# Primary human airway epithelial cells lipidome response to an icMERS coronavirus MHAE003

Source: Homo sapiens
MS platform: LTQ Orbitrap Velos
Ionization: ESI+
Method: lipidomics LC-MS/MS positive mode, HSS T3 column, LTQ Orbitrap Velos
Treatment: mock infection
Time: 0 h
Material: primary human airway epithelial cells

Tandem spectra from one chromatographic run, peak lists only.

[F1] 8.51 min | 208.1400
(191.200;999) (181.104;450) (167.026;264) (164.190;201) (129.926;183) (53.906;175) (70.022;124) (139.062;93)

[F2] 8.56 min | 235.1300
(217.212;999) (179.132;232) (189.159;111) (113.145;39) (163.199;21) (149.132;21) (175.163;17) (151.190;16) (135.141;12)

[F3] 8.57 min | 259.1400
(217.136;999) (203.139;930) (241.163;348) (231.229;145) (185.170;132) (242.283;129) (201.035;107) (217.750;106) (215.239;98) (149.095;76) (227.240;68) (199.181;62) (187.200;43) (204.064;35) (137.116;35) (201.956;35) (135.088;27) (223.251;23) (189.227;20) (229.279;14) (129.119;12)

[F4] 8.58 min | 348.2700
(292.355;999) (330.262;631) (306.294;489) (331.323;239) (213.195;169) (264.309;130) (307.142;109) (265.225;105) (288.323;86) (316.365;82) (320.378;63) (312.351;59) (285.288;58) (293.122;53) (273.143;49) (305.097;46) (302.286;44) (230.145;39) (136.132;38) (179.850;33) (218.221;32) (248.306;30)

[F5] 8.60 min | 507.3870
(132.138;999) (395.352;660) (376.414;480) (489.351;475) (498.847;240) (420.315;144) (490.345;117) (447.388;87) (475.412;86) (456.498;80) (462.659;64) (433.487;57) (132.867;53) (460.695;46) (377.410;45) (449.394;42) (407.271;40) (471.395;40) (379.408;38) (472.455;34) (461.970;33) (140.144;31)

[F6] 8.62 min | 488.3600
(376.406;999) (113.146;862) (470.417;300) (425.413;160) (471.468;151) (453.350;85) (377.406;84) (443.343;82) (391.431;75) (456.447;65) (457.525;61) (428.388;56) (362.296;44) (479.837;41) (411.426;33) (414.487;30) (407.463;25) (358.361;22) (403.361;22) (385.415;21) (402.408;20) (409.498;19)

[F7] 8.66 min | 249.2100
(127.075;999) (149.060;224) (109.065;82) (189.127;72) (231.174;68) (149.096;65) (231.138;56) (135.080;50) (175.112;47) (217.122;47) (99.081;39) (203.143;32) (179.070;26) (189.164;26) (165.091;22) (161.096;22) (203.179;21) (216.138;18) (109.101;18) (121.101;17) (175.148;17) (193.122;17)

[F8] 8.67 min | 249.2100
(127.121;999) (231.233;774) (189.178;165) (149.089;159) (173.221;158) (217.196;93) (207.206;86) (203.199;84) (191.161;74) (221.282;72) (167.126;62) (213.247;53) (135.076;46) (232.059;34) (193.197;31) (165.124;21) (205.260;18) (111.132;18) (133.139;17) (113.023;16) (151.127;15) (147.122;15)

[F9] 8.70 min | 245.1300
(227.216;999) (187.142;832) (203.182;792) (189.106;776) (217.256;704) (201.258;343) (149.174;271) (123.143;205) (228.169;167) (175.138;129) (161.163;119) (213.138;110) (162.149;103) (203.923;85) (159.172;76) (189.881;67) (187.904;66) (137.136;65) (147.102;60) (185.998;39) (182.212;32) (157.169;28)

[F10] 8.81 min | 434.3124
(334.916;999) (376.454;638) (416.459;473) (417.434;460) (389.458;248) (426.068;138) (314.961;112) (402.467;74) (392.426;69) (370.348;68) (348.133;63) (284.324;63) (99.138;60) (388.410;60) (406.360;55) (210.934;49) (390.325;43) (157.184;42) (141.187;39) (332.259;38) (427.032;38) (183.065;36)

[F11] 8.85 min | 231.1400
(175.143;999) (189.151;601) (213.203;521) (161.174;471) (109.132;447) (149.164;321) (203.192;320) (135.096;294) (123.096;265) (107.148;187) (214.116;82) (187.165;81) (147.162;68) (171.185;57) (203.890;53) (190.168;45) (169.177;38) (157.154;35) (216.201;32) (119.129;32) (195.149;28) (199.243;24)

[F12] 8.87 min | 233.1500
(233.153;999) (135.080;441) (149.060;333) (215.143;159) (205.122;129) (187.111;78) (191.107;71) (177.091;67) (175.112;40) (215.106;38) (149.096;37) (107.049;36) (205.158;32) (177.127;29) (161.096;28) (163.075;26) (173.096;26) (159.081;22) (159.117;21) (205.086;20) (163.111;19) (189.127;18)

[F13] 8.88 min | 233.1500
(215.176;999) (135.063;416) (149.130;319) (205.198;233) (191.160;199) (177.230;173) (187.167;98) (175.192;97) (161.104;84) (215.972;80) (189.154;57) (159.104;42) (176.228;35) (109.134;29) (113.153;29) (190.160;25) (201.159;20) (171.170;19) (178.003;19) (162.032;18) (133.124;17) (203.212;15)

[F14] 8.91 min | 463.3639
(376.402;999) (418.400;299) (446.305;154) (445.338;139) (417.510;58) (361.328;54) (405.492;47) (431.343;46) (377.338;40) (400.445;32) (455.065;30) (403.478;27) (387.424;26) (407.468;24) (364.380;22) (419.360;18) (389.375;17) (366.444;17) (427.523;14) (404.494;13) (399.412;12) (360.402;12)

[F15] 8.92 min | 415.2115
(119.103;999) (295.182;324) (397.354;100) (277.154;84) (127.062;59) (133.052;58) (351.329;52) (369.388;36) (247.167;33) (370.361;31) (396.452;28) (279.194;25) (355.305;25) (91.057;23) (383.337;22) (398.343;21) (352.336;20) (145.068;19) (151.089;19) (109.039;15) (117.137;12) (259.211;12)

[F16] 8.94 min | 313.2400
(295.320;999) (267.324;293) (283.307;239) (191.238;212) (171.154;187) (277.304;166) (240.245;104) (140.154;92) (155.175;88) (239.115;78) (296.296;57) (183.218;48) (211.269;45) (281.326;38) (143.122;38) (255.293;35) (184.173;33) (149.104;28) (268.326;27) (269.239;26) (278.310;25) (169.178;24)

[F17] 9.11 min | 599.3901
(385.358;999) (298.245;949) (467.450;937) (416.318;604) (216.154;491) (302.294;313) (210.197;303) (581.430;127) (541.504;102) (298.920;86) (582.296;85) (138.132;82) (522.382;81) (539.447;70) (567.457;65) (538.571;58) (159.120;55) (424.517;52) (386.143;48) (202.131;41) (217.054;37) (242.206;35)

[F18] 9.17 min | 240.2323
(204.226;999) (183.220;849) (181.236;761) (195.208;556) (109.148;422) (124.964;398) (126.141;255) (224.257;247) (193.127;203) (139.109;185) (112.881;159) (114.120;130) (155.129;120) (67.041;99) (93.099;95) (133.168;93) (84.092;89) (231.293;75)

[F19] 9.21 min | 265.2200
(247.289;999) (123.137;281) (151.160;258) (127.153;221) (149.170;136) (219.259;114) (205.234;114) (133.079;86) (137.129;78) (223.163;77) (125.148;77) (169.209;73) (248.203;57) (233.294;53) (119.078;52) (141.177;46) (95.102;45) (191.104;43) (153.167;40) (177.229;40) (167.167;38) (195.181;37)

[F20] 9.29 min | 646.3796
(601.518;999) (529.433;207) (401.423;115) (201.258;47) (583.508;46) (602.387;31) (329.325;22) (511.457;20) (534.611;12)

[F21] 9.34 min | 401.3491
(111.044;999) (129.055;797) (201.112;710) (101.060;405) (183.101;367) (119.049;251) (147.065;153) (383.332;128) (95.085;81) (240.231;65) (365.322;62) (109.102;48) (149.060;46) (135.116;37) (140.143;36) (175.111;34) (121.102;33) (107.085;32) (106.914;32) (221.147;32) (385.712;31) (201.032;30)

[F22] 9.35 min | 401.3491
(329.322;999) (201.228;892) (383.402;781) (311.266;202) (365.379;134) (356.437;126) (338.353;120) (342.847;114) (384.407;106) (265.191;106) (355.311;79) (366.429;48) (330.246;41) (320.390;40) (219.258;35) (257.321;33) (299.280;25) (238.251;21) (347.281;19) (359.409;18) (293.357;18) (345.356;17)

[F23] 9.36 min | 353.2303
(335.354;999) (307.327;249) (321.307;203) (317.319;156) (293.322;131) (336.322;107) (295.259;70) (149.117;54) (171.134;54) (309.378;53) (123.161;49) (137.143;45) (231.254;45) (197.190;45) (277.278;42) (251.223;41) (195.175;40) (308.315;38) (237.129;36) (175.214;32) (187.150;31) (281.316;30)

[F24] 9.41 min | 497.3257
(410.351;999) (439.462;621) (479.486;294) (452.453;129) (399.348;118) (480.427;98) (437.270;89) (465.346;81) (411.247;66) (478.557;64) (269.234;60) (440.401;57) (434.422;51) (270.327;43) (367.299;36) (395.380;34) (441.359;34) (453.434;33) (461.397;32) (462.514;29) (423.474;29) (267.296;27)

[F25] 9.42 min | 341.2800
(132.118;999) (323.322;465) (268.284;228) (281.327;95) (324.306;89) (292.279;81) (267.326;69) (74.109;56) (265.260;48) (295.316;45) (297.287;45) (219.200;44) (296.319;41) (273.239;37) (305.302;35) (284.225;33) (149.194;29) (282.341;28) (100.094;27) (310.809;26) (209.151;24) (240.275;24)

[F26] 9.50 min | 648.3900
(603.505;999) (602.590;359) (531.438;177) (530.521;81) (631.539;70) (402.378;66) (403.360;62) (613.516;49) (585.480;45) (535.636;38) (405.415;37) (601.562;36) (201.174;36) (406.430;32) (604.460;32) (630.719;31) (202.147;23) (529.479;22) (401.346;21) (239.289;19) (536.638;18) (513.436;17)

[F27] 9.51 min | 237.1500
(219.242;999) (195.120;436) (121.109;223) (167.190;148) (179.158;134) (181.191;55) (149.111;52) (153.157;47) (163.158;46) (135.138;40) (195.878;38) (220.148;33) (139.166;28) (138.137;25) (165.163;22) (140.173;20) (161.193;20) (99.100;20) (151.145;19) (113.130;15) (125.124;10)

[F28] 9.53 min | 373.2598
(356.334;999) (317.342;961) (327.377;374) (341.328;315) (313.353;206) (251.254;129) (357.183;117) (299.686;117) (365.414;113) (235.239;108) (263.034;89) (293.818;83) (271.323;77) (160.910;74) (315.356;71) (318.234;68) (127.058;60) (215.027;59) (273.274;58) (223.252;56) (276.344;56) (345.390;54)

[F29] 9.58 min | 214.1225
(153.146;999) (158.154;866) (138.155;624) (139.174;582) (197.237;581) (179.115;128) (152.173;124) (107.115;78) (171.113;65) (126.169;56) (57.919;41) (158.808;39) (201.121;34) (111.073;34) (135.148;27) (95.134;25) (132.133;15)

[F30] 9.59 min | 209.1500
(153.059;999) (191.188;998) (123.166;403) (167.159;376) (109.146;361) (139.062;179) (191.871;150) (151.171;98) (167.983;27) (99.039;19) (182.011;11)

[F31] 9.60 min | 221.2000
(203.217;999) (175.178;173) (165.137;124) (161.184;89) (149.198;78) (193.130;66) (147.145;52) (204.074;41) (164.177;41) (133.096;37) (135.120;37) (138.156;32) (180.063;15) (111.112;13) (150.179;11)

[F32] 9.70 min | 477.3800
(390.462;999) (460.554;406) (432.464;328) (445.397;236) (468.801;214) (417.422;207) (419.469;156) (458.686;148) (439.495;145) (377.446;143) (414.429;132) (421.281;74) (403.479;62) (123.124;56) (433.449;56) (401.462;54) (404.470;49) (285.349;47) (347.383;44) (221.244;43) (375.213;41) (398.472;41)

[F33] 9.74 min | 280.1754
(145.114;999) (263.249;733) (89.069;379) (207.236;213) (151.050;188) (232.269;81) (223.269;49) (208.177;34) (151.915;31) (224.263;25) (137.095;15) (221.233;15)

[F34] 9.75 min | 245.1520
(227.202;999) (203.229;883) (187.176;768) (149.176;430) (189.224;412) (185.126;238) (123.146;236) (175.114;179) (135.168;150) (161.198;145) (228.234;127) (162.181;108) (163.183;108) (137.135;78) (150.124;46) (187.957;45) (109.106;41) (95.134;38) (142.180;20) (229.194;20) (139.166;18) (218.208;18)

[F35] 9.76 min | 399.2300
(354.342;999) (381.417;912) (353.390;634) (255.298;429) (339.344;419) (355.380;344) (367.299;318) (273.264;307) (363.366;295) (299.356;218) (382.410;211) (341.392;126) (380.398;100) (325.237;97) (371.450;80) (323.394;80) (199.206;79) (129.144;75) (343.331;72) (297.310;63) (357.364;57) (369.247;50)

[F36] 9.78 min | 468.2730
(450.422;999) (423.379;958) (168.119;560) (449.417;549) (410.360;522) (451.467;470) (405.299;441) (422.424;421) (409.470;333) (407.376;265) (408.352;256) (411.356;197) (433.393;181) (235.251;169) (436.474;156) (379.448;126) (367.338;116) (394.455;108) (333.266;103) (383.392;103) (169.191;100) (356.440;95)

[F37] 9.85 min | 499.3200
(412.355;999) (481.479;906) (454.433;544) (441.502;418) (482.544;391) (411.374;348) (440.483;337) (439.448;326) (491.102;311) (467.486;193) (480.448;163) (490.435;157) (455.462;146) (463.488;120) (410.309;110) (436.525;105) (381.407;105) (453.652;102) (401.442;98) (210.149;82) (227.266;80) (355.438;73)

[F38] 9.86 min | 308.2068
(290.304;999) (140.129;330) (271.133;310) (291.287;267) (252.285;196) (280.285;164) (299.105;145) (141.134;144) (250.307;119) (238.265;107) (271.891;103) (206.145;92) (248.308;79) (266.112;71) (263.284;68) (173.196;66) (170.199;58) (116.107;53) (240.257;53) (123.117;52) (273.799;50) (209.239;49)

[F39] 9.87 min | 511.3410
(453.516;999) (412.436;279) (410.383;154) (493.475;109) (364.213;72) (466.454;64) (479.463;54) (406.390;50) (451.521;44) (494.381;42) (435.428;39) (413.257;30) (454.361;29) (411.389;28) (365.390;27) (475.475;18) (399.457;14) (465.566;12) (366.433;12) (509.465;11) (467.442;11) (280.301;11)

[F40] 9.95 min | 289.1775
(289.177;999) (259.166;555) (149.060;148) (271.169;62) (243.174;35) (135.080;26) (229.158;24) (243.137;22) (167.106;20) (261.185;18) (231.138;18) (121.101;17) (215.143;17) (125.096;16) (109.101;15) (177.090;14) (271.133;14) (201.127;14) (149.096;14) (187.112;12) (271.203;12) (215.107;12)

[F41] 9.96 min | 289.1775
(271.295;999) (259.278;606) (261.304;303) (243.257;221) (149.112;202) (233.211;173) (272.254;171) (231.282;106) (247.156;87) (260.247;80) (215.226;76) (219.279;57) (151.047;45) (200.914;42) (189.196;42) (244.187;42) (107.140;36) (175.149;29) (227.261;28) (248.002;27) (187.224;27) (135.160;25)

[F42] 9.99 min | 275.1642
(149.060;999) (153.091;938) (229.158;742) (125.096;581) (257.153;435) (135.080;433) (107.086;238) (215.143;224) (201.127;201) (111.044;192) (175.016;181) (187.111;178) (219.101;178) (173.096;160) (177.127;157) (233.153;131) (191.106;128) (121.029;119) (247.169;116) (233.117;107) (111.080;105) (149.096;104)

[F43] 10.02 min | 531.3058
(513.511;999) (471.410;565) (514.422;532) (499.444;492) (473.509;478) (486.396;285) (485.444;198) (487.414;187) (455.423;185) (522.372;176) (457.505;169) (468.415;167) (411.417;166) (512.780;162) (450.542;159) (437.473;142) (523.071;134) (441.498;133) (472.456;131) (374.318;128) (459.307;119) (467.207;113)

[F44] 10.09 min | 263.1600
(141.186;999) (245.286;708) (149.153;125) (132.140;64) (246.214;51) (203.247;50) (233.293;47) (123.154;37) (235.244;34) (99.135;31) (179.230;31) (109.141;23) (167.203;22) (189.223;21) (151.171;20) (147.194;16) (139.109;15) (113.152;14) (132.956;13)

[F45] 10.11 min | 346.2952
(328.398;999) (165.202;607) (329.355;536) (301.311;217) (286.327;114) (226.270;83) (304.331;82) (314.372;69) (183.208;67) (171.120;56) (216.074;52) (166.162;52) (302.089;51) (229.286;44) (274.224;44) (239.216;41) (284.270;41) (115.149;41) (315.290;37)

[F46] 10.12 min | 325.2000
(307.326;999) (265.311;206) (293.274;150) (179.198;130) (251.251;109) (289.357;107) (123.162;107) (279.322;103) (137.125;99) (267.281;96) (308.290;89) (269.332;69) (223.249;57) (283.291;54) (207.261;44) (167.215;42) (149.186;41) (205.213;38) (268.271;33) (203.251;33) (113.154;32) (239.070;31)

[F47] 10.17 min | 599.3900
(298.272;999) (499.442;556) (184.207;432) (216.143;321) (467.483;228) (302.298;166) (385.393;163) (581.560;72) (554.489;60) (196.228;58) (459.408;46) (567.454;42) (166.181;42) (299.111;30) (541.502;28) (582.575;28) (564.720;22) (159.079;21) (565.672;19) (536.483;19) (500.244;18) (539.558;17)

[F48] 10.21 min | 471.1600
(385.274;999) (193.124;246) (453.472;186) (403.403;97) (427.301;83) (425.382;69) (435.368;65) (426.478;65) (199.186;61) (411.416;60) (454.506;55) (407.391;52) (386.351;51) (261.233;44) (413.445;42) (452.529;39) (383.300;32) (439.400;27) (217.119;27) (408.444;25) (402.755;20) (441.532;17)

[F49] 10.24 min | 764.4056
(687.539;999) (487.407;835) (501.386;689) (301.256;527) (747.569;304) (315.304;166) (629.499;133) (287.342;124) (615.521;89) (746.513;61) (688.254;57) (579.735;41) (756.347;38) (755.594;31) (488.319;21) (502.166;19) (732.758;15) (302.125;14) (729.677;13) (704.435;11) (441.470;10) (701.708;10)

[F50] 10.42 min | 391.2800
(373.362;999) (289.291;779) (279.239;525) (307.310;447) (149.056;437) (359.282;335) (306.345;200) (167.022;141) (374.456;138) (331.355;138) (372.381;137) (261.118;133) (333.388;106) (345.380;102) (346.346;76) (355.402;75) (327.160;74) (363.437;73) (349.366;60) (328.329;52) (334.288;44) (137.111;41)

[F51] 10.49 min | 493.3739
(392.396;999) (102.142;519) (393.363;287) (380.387;251) (381.380;163) (394.381;119) (475.486;86) (476.414;55) (484.768;54) (448.432;40) (435.479;28) (461.484;25) (338.371;23) (474.716;20) (433.399;16) (363.366;11) (325.333;11) (457.526;10) (447.417;10)

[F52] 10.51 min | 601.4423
(210.216;999) (138.167;308) (210.830;120) (153.175;48) (392.362;30) (584.453;13) (583.464;11) (489.587;10) (556.484;10) (543.418;10)

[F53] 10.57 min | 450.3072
(392.402;999) (393.381;659) (432.933;71) (391.476;64) (434.511;35) (409.466;26) (394.258;18) (406.305;16) (419.382;15) (183.217;15) (418.477;14) (410.431;14) (416.769;14) (311.350;13) (405.449;12) (389.456;12) (415.478;12) (367.322;12) (248.248;12) (343.225;11) (361.255;11) (279.341;10)

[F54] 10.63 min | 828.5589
(643.800;999) (741.722;737) (810.830;672) (811.784;557) (546.490;417) (796.712;383) (526.316;253) (768.089;233) (783.302;191) (733.536;187) (661.419;185) (212.135;179) (600.710;167) (792.057;155) (765.788;149) (750.260;144) (517.546;140) (737.696;137) (752.805;134) (743.555;132) (724.394;131) (436.440;129)

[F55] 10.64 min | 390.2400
(306.303;999) (307.217;207) (372.384;64) (362.369;52) (223.230;33) (307.927;25) (333.338;16) (334.276;14) (288.327;11) (345.378;11) (358.305;10)

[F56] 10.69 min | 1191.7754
(883.964;999) (496.873;915) (1112.222;900) (1051.708;803) (1174.474;795) (974.166;743) (1158.167;737) (1077.958;673) (1103.505;669) (1114.586;635) (1149.683;601) (1022.535;579) (1132.251;554) (614.383;536) (537.190;522) (785.566;519) (620.196;517) (747.062;501) (669.091;465) (548.941;450) (594.215;412) (327.349;410)

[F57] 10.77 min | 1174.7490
(1156.737;999) (603.956;503) (1054.080;469) (1167.379;317) (1008.876;265) (707.297;264) (835.690;258) (1093.938;255) (1113.886;253) (1140.716;244) (670.891;220) (783.753;216) (919.393;215) (438.672;212) (1060.121;208) (1089.375;200) (1111.662;200) (904.640;198) (1052.699;194) (944.970;188) (734.846;180) (828.823;178)

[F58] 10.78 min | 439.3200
(394.260;999) (310.203;664) (376.250;560) (309.201;424) (98.984;376) (393.258;195) (308.196;158) (383.141;136) (375.248;99) (327.079;70) (212.948;45) (149.060;41) (374.246;31) (100.988;30) (365.259;27) (106.918;23) (110.941;21) (386.205;20)

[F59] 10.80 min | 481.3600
(393.427;999) (394.419;568) (392.412;256) (463.466;69) (462.443;34) (445.379;22) (436.470;21) (421.465;18) (395.236;17) (449.347;14) (368.673;13) (437.387;12) (381.349;12) (397.310;11) (425.411;10) (365.352;10) (453.550;10) (344.384;10)

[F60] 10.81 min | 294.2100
(246.278;999) (249.286;955) (275.733;609) (124.058;560) (221.188;527) (156.161;521) (200.066;479) (168.205;458) (157.135;417) (149.151;382) (138.156;339) (208.200;333) (217.815;317) (131.110;283) (192.166;280) (240.229;273) (278.041;254) (152.070;242) (141.954;226) (253.856;218) (77.950;212) (191.204;204)
